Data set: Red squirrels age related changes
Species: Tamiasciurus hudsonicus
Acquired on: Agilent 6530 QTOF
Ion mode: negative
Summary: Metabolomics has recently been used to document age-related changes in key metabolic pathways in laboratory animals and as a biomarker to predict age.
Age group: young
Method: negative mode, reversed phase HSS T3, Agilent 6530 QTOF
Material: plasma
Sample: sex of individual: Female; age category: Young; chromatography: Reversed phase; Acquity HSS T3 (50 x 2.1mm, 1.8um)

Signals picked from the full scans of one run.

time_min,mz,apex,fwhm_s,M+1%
22.76,405.107,9.8e2,3,-
22.76,382.162,9.6e2,6,-
22.76,414.131,9.2e2,3,-
22.76,447.151,9.2e2,2,-
22.76,131.047,9.1e2,4,-
22.76,679.414,9.0e2,6,-
22.76,779.422,8.9e2,3,-
22.77,708.433,3.5e3,3,-
22.77,409.188,3.4e3,3,26
22.77,651.379,3.1e3,4,-
22.77,790.512,2.0e3,3,-
22.77,864.541,1.5e3,8,-
22.77,733.444,1.4e3,6,-
22.77,871.553,1.2e3,5,-
22.77,458.136,1.0e3,3,-
22.77,725.591,9.1e2,3,-
22.78,594.379,3.0e3,5,34
22.78,684.417,2.1e3,5,54
22.78,828.504,1.2e3,5,-
22.78,847.519,8.7e2,7,-
22.78,738.437,8.5e2,4,-
22.78,678.428,3.4e3,3,-
22.78,483.196,2.1e3,6,-
22.78,927.544,8.3e2,3,-
22.79,429.162,3.6e3,3,30
22.79,417.136,3.6e3,6,-
22.79,419.135,2.2e3,6,-
22.79,780.467,1.7e3,4,-
22.79,954.554,1.6e3,5,-
22.79,597.169,1.4e3,3,-
22.79,450.184,1.1e3,8,-
22.79,753.428,1.0e3,6,-
22.79,970.543,8.9e2,5,-
22.79,446.208,8.8e2,15,-
22.80,902.546,2.7e3,6,53
22.80,778.486,2.0e3,2,-
22.80,834.534,1.7e3,5,-
22.80,748.459,1.7e3,6,62
22.80,583.172,1.3e3,3,-
22.80,704.424,1.1e3,4,-
22.80,722.431,1.1e3,3,62
22.80,433.330,1.1e3,2,-
22.80,782.469,1.0e3,3,-
22.80,818.461,8.3e2,5,-
22.81,916.551,3.6e3,5,59
22.81,839.684,2.5e3,3,65
22.81,898.545,2.2e3,5,-
22.81,726.448,2.0e3,7,-
22.81,940.537,2.0e3,14,57
22.81,467.170,2.0e3,7,-
22.81,948.550,1.9e3,10,64
22.81,924.538,1.8e3,16,-
22.81,674.421,1.8e3,4,68
22.81,698.416,1.7e3,5,-
22.81,966.560,1.6e3,5,62
22.81,744.444,1.6e3,3,-
22.81,682.395,1.5e3,6,-
22.81,469.272,1.4e3,6,-
22.81,438.199,1.2e3,5,-
22.81,826.489,1.2e3,5,-
22.81,766.457,1.2e3,5,-
22.81,335.222,1.1e3,3,-
22.81,847.512,9.3e2,4,-
22.81,673.539,9.3e2,2,-
22.81,984.551,9.2e2,4,69
22.81,580.360,9.1e2,3,-
22.82,146.924,2.2e3,6,-
22.82,920.564,2.1e3,3,-
22.82,860.527,1.9e3,20,-
22.82,831.498,1.7e3,5,-
22.82,914.538,1.7e3,9,-
22.82,726.456,1.7e3,4,-
22.82,706.433,1.4e3,6,-
22.82,958.548,1.3e3,5,-
22.82,923.554,1.2e3,3,-
22.82,614.518,1.1e3,6,-
22.82,956.538,9.2e2,4,-
22.82,384.934,8.6e2,10,-
22.82,242.943,8.0e2,5,-
22.83,163.897,2.7e3,5,-
22.83,730.440,2.5e3,3,48
22.83,891.551,2.2e3,8,-
22.83,760.438,1.9e3,7,-
22.83,440.188,1.8e3,4,-
22.83,893.556,1.6e3,4,-
22.83,475.287,1.6e3,23,-
22.83,884.535,1.4e3,12,-
22.83,697.416,1.3e3,2,-
22.83,944.544,1.2e3,10,-
22.83,964.553,1.2e3,5,-
22.83,931.539,1.0e3,5,-
22.83,165.895,1.0e3,4,-
22.83,982.561,9.6e2,5,-
22.83,716.443,9.5e2,2,-
22.83,512.202,8.4e2,4,-
22.83,746.460,3.2e3,4,50
22.83,445.332,3.0e3,3,41
22.83,464.315,2.7e3,3,-
22.83,882.555,2.2e3,4,57
22.83,173.958,2.0e3,5,-
